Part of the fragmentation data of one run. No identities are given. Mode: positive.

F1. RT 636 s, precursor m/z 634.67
MZ: 119.83,142.89,147.07,158.91,181.00,181.02,184.01,226.88,227.88,253.07,264.04,283.17,311.03,317.06,333.08,357.11,358.00,358.08,361.15,362.81,374.16,387.86,497.17,501.13,517.22,543.21,566.21,567.20,570.68,573.19,575.24,576.24,629.51,631.33,632.26,634.36
norm. int.: 121,130,152,239,124,113,138,1000,115,152,163,115,115,124,180,141,146,144,113,175,121,130,118,146,124,113,115,115,124,130,175,115,180,146,127,220

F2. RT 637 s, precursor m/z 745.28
MZ: 119.05,157.05,159.70,163.95,167.01,174.00,184.01,185.00,195.04,226.87,242.12,261.07,264.07,265.06,268.11,280.18,297.06,304.99,370.07,390.08,393.06,402.17,463.07,602.37,609.23,689.26,701.20,702.23,703.22,741.33,742.29,742.42,743.19,743.28,745.28,745.32
norm. int.: 214,236,209,386,209,200,373,264,223,250,209,214,250,200,200,205,304,200,209,236,218,200,209,205,241,223,286,245,205,314,468,255,273,391,1000,577

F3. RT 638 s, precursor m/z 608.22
MZ: 55.56,101.00,147.07,149.05,158.91,162.89,183.00,200.89,261.07,268.10,280.03,283.18,291.06,311.20,312.22,323.08,328.22,369.17,371.07,393.14,423.79,475.19,485.23,494.14,517.14,539.14,539.24,541.10,560.15,566.69,572.91,593.31,605.21,605.68,608.22,608.36
norm. int.: 292,231,211,186,181,186,226,216,156,166,201,151,136,191,171,181,191,176,161,151,156,196,296,261,206,146,266,146,201,211,181,256,156,186,1000,161

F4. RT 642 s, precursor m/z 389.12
MZ: 68.80,109.23,121.06,121.93,123.91,140.00,179.08,209.06,253.22,261.14,331.04,357.05,387.09,387.12,388.85,389.04,389.12,389.17
norm. int.: 191,37,183,216,145,158,324,261,79,178,104,112,170,212,199,199,1000,170

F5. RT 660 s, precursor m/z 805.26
MZ: 119.05,140.11,158.92,164.93,173.62,184.01,187.01,191.08,200.96,226.88,256.18,266.30,273.15,294.85,295.02,336.03,363.82,364.82,407.11,460.60,463.06,498.74,504.19,505.18,537.17,605.28,610.34,621.27,628.04,665.29,742.25,790.32,802.31,803.31,805.25,805.48
norm. int.: 161,164,164,157,168,391,161,172,182,515,146,175,197,172,197,226,146,146,150,150,197,139,168,186,161,142,161,164,142,161,263,164,241,321,1000,153

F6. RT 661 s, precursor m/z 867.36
MZ: 82.40,158.91,211.56,226.88,263.10,265.11,282.94,322.90,323.01,366.23,366.78,378.05,379.04,380.05,385.05,436.10,443.08,489.14,491.14,548.20,555.27,566.70,597.71,634.67,663.26,729.22,729.29,794.13,796.31,799.30,801.34,802.32,864.41,865.54,867.18,867.36
norm. int.: 292,285,314,321,299,277,285,299,489,350,299,438,358,277,336,270,292,358,292,606,321,372,336,270,657,299,292,292,314,358,299,482,409,489,285,1000

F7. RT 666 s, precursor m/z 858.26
MZ: 110.07,121.04,134.96,137.01,158.92,173.10,185.58,206.86,207.03,226.88,265.04,293.07,295.06,309.07,310.81,364.81,381.06,381.16,417.20,514.71,618.29,752.56,787.09,788.31,789.29,789.35,790.29,791.29,792.32,802.26,854.28,854.43,855.30,855.35,855.46,856.34
norm. int.: 208,168,208,172,332,192,244,172,172,260,176,176,164,184,212,164,196,188,164,180,168,240,192,392,1000,384,376,388,200,240,164,188,168,224,236,244

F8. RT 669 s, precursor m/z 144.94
MZ: 55.19,81.00,81.04,103.92,105.92,121.80,121.93,123.92,131.02,131.92,133.92
norm. int.: 474,663,105,358,905,158,884,432,389,1000,295

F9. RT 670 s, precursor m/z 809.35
MZ: 95.81,130.12,163.67,184.01,197.01,205.01,243.87,244.99,251.53,259.14,278.99,297.00,324.99,335.02,353.03,373.11,401.18,418.17,450.79,491.13,610.27,677.26,687.45,742.35,766.21,767.12,767.23,805.25,806.25,806.40,807.26,807.36,807.43,809.35,809.50,809.59
norm. int.: 128,227,128,233,131,146,161,131,161,149,230,352,230,131,191,164,131,131,143,131,131,257,152,149,131,155,161,215,164,170,194,146,176,1000,167,143

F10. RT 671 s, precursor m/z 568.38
MZ: 108.02,111.08,113.34,125.83,127.55,158.91,158.94,160.78,170.19,184.96,198.08,207.05,226.02,226.88,227.88,241.20,283.17,284.20,285.21,311.19,312.22,313.23,314.24,350.13,364.98,371.07,435.03,447.17,478.22,496.12,509.13,566.30,566.36,568.08,568.19,568.38
norm. int.: 107,114,116,137,104,697,140,95,97,130,118,107,107,919,116,126,322,336,100,528,208,114,128,121,114,97,97,116,128,121,102,111,100,102,114,1000

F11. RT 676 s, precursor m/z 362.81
MZ: 52.10,90.95,119.44,134.79,156.94,158.91,159.92,163.02,166.06,178.93,193.01,203.05,224.86,226.88,233.04,235.02,251.04,263.04,265.99,273.09,277.05,278.86,301.07,303.13,318.07,319.80,321.03,346.08,347.07,360.10,361.09,361.15,363.03,363.06,363.09,363.13
norm. int.: 148,240,169,213,191,1000,197,246,153,333,229,219,213,208,208,180,175,262,175,208,180,169,164,213,229,175,246,257,153,197,688,749,235,153,410,153

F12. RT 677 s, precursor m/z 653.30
MZ: 68.54,100.48,141.02,158.91,174.98,185.06,199.49,204.89,226.88,235.07,237.79,262.08,310.91,311.19,333.27,344.15,349.18,365.08,378.14,379.80,401.15,416.10,419.14,430.14,533.39,578.24,587.27,618.17,622.18,649.18,650.33,651.16,651.18,653.13,653.30,653.38
norm. int.: 167,126,123,140,114,196,120,126,301,129,129,152,117,120,140,114,108,129,111,152,114,111,123,129,123,111,205,170,143,149,149,149,135,140,1000,202

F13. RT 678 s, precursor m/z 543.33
MZ: 75.39,119.06,132.95,134.96,146.94,153.00,187.98,189.93,203.99,226.87,258.18,266.20,271.90,283.17,311.19,339.23,343.07,363.17,390.20,412.08,445.03,459.16,471.29,473.06,479.11,485.27,487.14,491.79,497.13,540.36,540.68,541.12,541.21,541.31,543.25,543.33
norm. int.: 112,116,97,200,83,79,138,94,92,114,90,99,103,94,158,114,83,83,83,88,88,83,90,94,97,81,81,114,90,83,105,90,97,132,81,1000

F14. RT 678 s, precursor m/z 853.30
MZ: 121.35,158.91,160.52,184.02,190.06,190.09,194.12,216.85,226.88,253.06,267.08,270.89,279.18,359.13,362.80,372.04,427.12,430.78,441.01,447.75,469.23,512.13,515.28,522.33,527.30,685.22,701.17,727.85,768.34,783.31,788.31,790.31,851.29,851.35,851.45,853.29
norm. int.: 362,331,339,527,291,307,354,307,590,354,354,315,378,291,417,331,299,307,307,291,409,394,346,323,315,315,417,370,354,441,638,307,331,378,339,1000

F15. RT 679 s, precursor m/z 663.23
MZ: 113.02,159.91,226.88,253.00,281.72,296.05,305.14,348.28,365.14,375.17,377.18,401.07,432.77,439.05,488.18,490.45,495.11,496.11,497.11,512.41,521.32,526.51,550.22,550.43,551.14,551.23,552.15,554.15,589.34,607.19,608.19,608.24,623.72,629.74,661.69,663.24
norm. int.: 135,94,127,89,102,83,89,81,119,119,81,81,91,146,87,87,449,432,135,83,83,91,104,104,1000,108,302,91,85,484,251,131,83,121,89,175

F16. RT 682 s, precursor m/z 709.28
MZ: 111.04,114.09,115.05,128.10,131.08,145.95,147.95,163.96,168.02,184.01,226.88,266.17,306.07,333.13,343.09,410.21,431.13,432.62,453.42,495.10,551.15,552.14,606.92,607.19,608.19,609.20,638.33,643.31,663.24,664.24,665.24,667.28,668.27,706.28,707.21,709.38
norm. int.: 102,147,97,114,97,117,99,313,122,129,159,132,124,167,109,107,114,112,109,194,276,214,99,1000,326,197,147,99,773,707,219,139,209,251,154,164

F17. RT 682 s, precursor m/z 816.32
MZ: 71.70,89.48,100.55,105.76,128.81,138.38,150.08,151.08,153.08,154.03,154.09,156.10,157.08,158.95,169.14,184.01,212.95,226.88,277.12,312.08,406.81,445.20,488.10,535.15,576.21,600.27,628.07,685.21,685.38,707.14,756.26,758.27,816.32,816.37,816.45,816.56
norm. int.: 233,245,237,290,176,159,526,326,196,220,188,229,171,192,184,176,241,184,180,220,167,192,233,171,180,163,171,910,188,192,176,167,1000,278,163,184

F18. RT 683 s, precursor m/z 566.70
MZ: 119.49,121.02,158.91,159.92,160.08,175.10,177.11,186.78,226.88,227.88,228.88,262.17,266.19,267.04,267.60,279.11,282.71,284.20,284.24,285.21,302.21,311.19,312.19,313.23,354.00,362.80,378.72,397.21,411.28,471.22,515.10,532.17,550.39,563.19,564.18,565.15
norm. int.: 112,124,397,165,162,118,118,121,1000,153,126,162,150,109,126,132,138,191,129,135,141,191,135,124,188,135,112,156,141,124,141,141,121,341,191,194

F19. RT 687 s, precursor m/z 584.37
MZ: 55.61,72.73,113.06,132.94,166.18,204.04,204.42,217.03,226.88,242.14,242.84,251.18,264.04,264.19,265.19,282.22,283.17,283.22,297.18,301.20,311.19,312.20,313.19,321.10,375.87,383.08,456.29,459.18,490.07,516.20,527.30,571.34,581.13,581.21,584.37,584.47
norm. int.: 91,91,117,117,97,93,84,99,80,95,95,108,82,132,93,89,449,119,84,93,1000,244,89,84,112,104,86,84,99,89,84,102,112,89,197,91

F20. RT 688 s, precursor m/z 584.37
MZ: 62.84,110.07,113.98,123.01,151.06,186.74,193.01,217.12,226.88,242.86,243.86,264.11,266.19,283.17,284.18,285.18,295.77,298.18,298.21,300.20,311.19,312.18,313.21,357.06,403.18,497.74,514.95,525.14,551.66,564.39,566.37,567.38,581.18,582.39,582.71,584.36
norm. int.: 164,148,155,164,145,170,136,132,173,202,151,186,167,1000,243,129,155,132,136,281,798,265,173,136,139,136,151,139,151,136,132,155,145,369,180,420

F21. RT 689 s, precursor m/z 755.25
MZ: 115.04,119.06,154.58,157.05,158.91,184.01,211.03,226.87,240.96,250.58,296.00,330.16,363.16,371.09,373.04,409.07,416.85,465.07,470.22,497.15,512.11,619.32,619.41,620.32,620.42,621.32,686.39,691.28,699.19,722.25,739.18,751.40,752.28,752.47,753.29,753.42
norm. int.: 94,117,98,113,170,330,91,89,89,89,100,91,98,102,94,102,94,119,87,94,100,1000,98,313,94,200,94,96,106,91,91,128,91,98,115,136

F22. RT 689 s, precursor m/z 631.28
MZ: 95.17,158.91,161.04,224.01,226.88,267.02,284.81,294.85,301.19,361.07,362.81,362.86,372.12,373.12,381.08,389.92,430.24,493.83,499.30,540.29,541.38,563.32,571.25,572.33,613.35,627.39,628.24,628.32,628.40,629.25,629.29,629.35,629.41,631.23,631.28,631.35
norm. int.: 144,331,176,158,1000,134,137,180,169,137,268,176,148,141,141,172,151,180,151,155,169,151,151,141,183,310,257,155,306,331,204,208,162,268,891,253

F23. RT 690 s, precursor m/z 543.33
MZ: 124.54,134.96,137.01,205.31,221.08,225.00,238.17,249.06,267.20,271.08,274.64,283.16,285.20,287.11,327.06,352.12,361.20,374.60,406.00,477.07,484.21,485.23,485.98,495.28,499.25,522.35,525.25,527.27,528.23,540.35,540.67,541.35,543.10,543.26,543.34,543.46
norm. int.: 241,228,265,302,235,278,315,290,222,271,352,414,278,315,253,247,216,247,222,235,358,259,284,259,271,259,222,426,284,247,228,222,247,247,1000,241

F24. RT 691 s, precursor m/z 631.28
MZ: 56.90,78.19,123.05,141.04,158.91,177.10,225.69,226.88,231.06,263.00,278.09,305.07,305.11,328.22,335.12,362.81,363.12,373.18,375.20,425.12,461.21,562.13,562.31,567.45,597.12,607.49,628.38,629.14,629.22,629.27,629.33,629.35,629.39,631.06,631.29,631.35
norm. int.: 93,102,93,102,148,115,126,1000,135,113,97,115,108,117,108,184,108,97,97,95,95,100,102,133,108,106,228,133,97,146,146,168,108,95,314,93

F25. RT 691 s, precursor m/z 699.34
MZ: 76.19,97.07,111.08,113.10,192.26,198.04,206.20,226.88,235.37,277.08,297.93,307.20,323.21,337.01,350.05,362.80,378.20,438.04,459.21,503.14,529.28,537.33,561.04,562.33,581.40,613.36,614.41,627.32,628.40,654.25,654.38,697.42,699.35,699.40,699.42,699.59
norm. int.: 110,175,128,190,122,128,178,1000,113,128,128,125,119,110,128,246,116,122,113,128,134,128,131,113,113,140,151,125,122,128,125,291,584,187,151,145

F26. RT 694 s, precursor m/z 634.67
MZ: 95.87,123.00,130.97,139.13,140.06,140.93,144.13,158.91,166.23,189.10,224.65,226.88,228.91,291.14,311.19,337.02,347.07,351.03,361.01,362.80,430.09,434.18,469.55,510.31,520.23,521.49,522.24,532.30,563.10,570.04,574.32,631.27,631.40,632.29,633.06,633.12
norm. int.: 90,90,104,109,97,90,87,193,83,87,83,1000,94,90,113,101,83,92,83,156,92,87,94,111,158,101,85,99,87,90,97,285,99,212,109,127

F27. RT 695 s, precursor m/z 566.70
MZ: 75.61,90.94,107.01,108.79,109.07,111.05,126.60,141.60,148.08,158.91,172.97,191.04,226.88,228.88,283.16,284.21,293.07,297.10,299.02,299.14,309.08,311.19,312.18,325.08,366.78,383.21,439.65,477.08,501.24,505.25,506.21,550.37,563.18,564.13,564.19,564.23
norm. int.: 86,116,123,107,88,112,116,93,135,354,98,95,1000,100,105,91,161,98,98,88,119,98,107,86,100,98,121,100,102,88,93,105,144,95,95,93

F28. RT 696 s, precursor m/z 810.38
MZ: 58.52,72.06,109.46,123.07,158.91,159.06,184.01,205.40,210.01,226.88,229.56,256.17,257.14,258.15,274.16,276.15,284.24,285.14,292.16,356.24,357.17,393.16,453.27,474.77,520.32,536.27,581.13,625.48,630.37,631.38,652.64,764.08,772.21,788.32,807.35,807.45
norm. int.: 417,280,280,269,292,257,611,292,274,657,263,280,1000,314,257,274,263,292,269,480,280,280,263,326,360,280,274,263,377,320,320,274,286,269,451,292

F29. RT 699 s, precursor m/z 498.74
MZ: 68.19,84.69,90.94,90.97,102.41,135.23,158.04,158.91,159.91,165.04,195.71,195.97,218.84,226.88,237.07,247.09,282.83,286.17,314.09,317.04,319.08,371.04,386.02,427.23,435.18,438.09,441.07,441.20,441.23,457.12,496.11,496.17,496.67,497.08,497.13,497.16
norm. int.: 185,158,203,198,158,185,167,667,162,153,203,212,149,1000,158,257,216,180,203,167,198,162,225,230,153,203,180,176,144,207,149,293,189,176,230,203

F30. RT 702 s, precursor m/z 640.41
MZ: 165.22,171.07,226.88,242.84,253.11,257.05,270.20,270.89,283.16,284.22,289.57,301.12,311.18,311.25,314.23,318.17,321.24,356.23,357.25,365.35,371.08,372.05,373.69,374.24,375.24,474.28,535.24,543.17,563.28,578.39,582.31,607.17,637.12,640.29,640.35,640.41
norm. int.: 183,187,419,220,178,170,174,212,195,166,183,166,162,187,191,183,183,324,183,154,183,154,195,212,195,191,187,154,158,154,216,158,195,195,178,1000

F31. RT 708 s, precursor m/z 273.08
MZ: 100.05,134.96,150.78,197.81,273.08,273.11
norm. int.: 561,337,377,337,1000,153

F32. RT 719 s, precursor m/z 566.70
MZ: 55.01,59.73,70.68,85.47,86.62,107.05,158.91,158.95,226.88,227.88,251.06,252.18,265.09,270.66,277.08,284.20,285.21,294.84,310.97,311.21,312.00,312.22,313.16,322.86,330.23,340.19,362.80,419.07,458.66,563.20,563.28,563.67,564.15,564.19,565.14,565.17
norm. int.: 72,73,73,83,67,83,373,65,1000,62,83,67,68,80,64,75,64,94,65,80,75,70,62,73,77,129,68,78,101,101,81,64,65,147,91,90

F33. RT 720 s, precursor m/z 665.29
MZ: 122.61,124.53,146.08,158.91,165.00,221.01,226.88,256.99,270.03,276.13,311.19,362.81,364.13,381.12,383.24,422.14,430.77,459.77,463.22,465.07,489.78,501.20,511.38,532.34,568.99,584.58,607.18,647.23,662.24,662.34,663.17,663.32,663.39,665.22,665.30,665.37
norm. int.: 479,319,412,538,302,378,1000,353,319,319,798,311,395,580,370,361,344,386,361,513,420,395,319,328,538,328,311,328,529,311,311,546,689,420,975,319

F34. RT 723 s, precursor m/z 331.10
MZ: 60.37,114.72,146.96,175.03,199.18,212.09,216.43,240.19,296.05,325.48,329.07,331.06,331.10
norm. int.: 43,71,347,262,220,220,213,326,177,291,319,312,1000

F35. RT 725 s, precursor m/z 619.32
MZ: 93.98,97.03,205.06,223.02,265.02,265.57,275.04,281.89,311.19,312.22,313.17,336.72,338.22,362.81,367.04,370.08,376.85,399.05,413.72,418.12,422.74,423.35,455.72,465.07,489.26,500.76,532.30,534.10,555.28,558.20,617.15,617.33,619.16,619.18,619.20,619.32
norm. int.: 201,201,186,225,181,250,250,265,505,407,181,191,598,181,201,225,216,196,181,225,196,221,309,191,191,181,186,255,191,221,191,407,201,225,304,1000

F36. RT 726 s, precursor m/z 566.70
MZ: 70.18,98.13,115.34,158.91,169.43,180.78,195.49,226.88,227.88,228.88,252.19,265.18,279.07,282.19,283.16,286.21,294.85,303.20,305.78,309.09,330.23,335.07,362.80,364.01,364.07,407.76,429.12,500.21,501.12,503.28,512.09,528.27,563.19,564.18,565.14,566.76
norm. int.: 61,67,60,323,73,85,60,1000,101,72,72,86,66,57,61,83,63,61,63,63,57,57,64,75,64,86,57,66,86,66,73,58,89,79,58,61

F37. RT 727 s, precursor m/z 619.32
MZ: 133.06,158.91,161.23,193.03,194.16,198.15,251.05,286.93,296.91,311.19,312.22,313.17,313.22,335.15,338.23,339.23,365.21,387.17,391.05,391.19,415.19,432.80,446.21,447.04,450.11,493.99,501.23,527.06,551.05,551.16,584.70,616.15,617.23,617.78,619.21,619.32
norm. int.: 256,300,231,231,231,325,294,269,250,913,875,325,281,275,656,500,244,231,281,244,294,238,256,238,231,331,275,250,262,244,275,244,369,256,262,1000

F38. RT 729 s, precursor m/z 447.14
MZ: 92.70,106.92,108.93,111.43,138.99,157.05,158.91,159.03,178.95,185.61,193.04,224.90,226.87,256.98,274.07,291.85,322.17,325.09,343.14,349.63,354.83,371.10,377.13,379.12,381.17,384.14,385.18,386.19,387.20,399.12,427.11,444.20,445.10,445.17,447.14,447.22
norm. int.: 157,213,194,181,204,144,204,162,185,194,181,194,162,231,194,236,194,162,162,171,171,162,153,148,329,153,190,144,190,148,167,227,167,273,1000,153

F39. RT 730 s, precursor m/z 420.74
MZ: 68.47,76.14,106.85,158.91,179.06,193.06,195.03,204.41,205.24,216.85,218.86,221.04,223.03,226.89,243.87,250.11,255.00,263.08,267.05,273.17,284.99,289.12,289.48,317.47,353.20,356.13,362.16,401.15,418.16,418.24,418.59,419.05,419.13,421.08,421.09,421.12
norm. int.: 249,254,226,181,288,220,232,175,209,198,181,220,288,322,232,209,181,282,316,198,209,181,299,288,220,237,181,186,237,249,198,220,1000,452,616,226

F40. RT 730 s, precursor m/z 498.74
MZ: 69.05,74.86,76.50,89.56,90.95,145.57,158.91,159.92,160.91,167.06,215.06,226.70,226.88,237.02,237.10,298.81,307.04,360.02,360.14,361.03,371.04,389.81,419.91,427.17,429.20,429.28,430.08,435.23,463.11,485.23,493.18,496.15,496.65,497.04,497.17,499.12
norm. int.: 69,74,69,65,134,146,1000,74,102,97,112,69,697,107,82,89,77,74,72,74,94,84,74,72,159,104,102,67,84,77,109,191,107,94,99,79

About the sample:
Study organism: Bryozoans and Tunicates
Mass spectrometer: maXis
Study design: Benthic interaction samples (mostly bryozoans and tunicates) were collected from ARMS plates in Moorea.
Preparation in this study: Extracted with ethyl acetate and methanol; UPLC-MS/MS on a Bruker maXis qTOF.
Method: UPLC-MS/MS qTOF maXis
Setting: ARMS plates, Moorea, Pacific Ocean
Extract: ethyl acetate and methanol
Project: Moorea Interactions 2014 UPLC-MS/MS qTOF Maxis
Keywords: Test complete submission
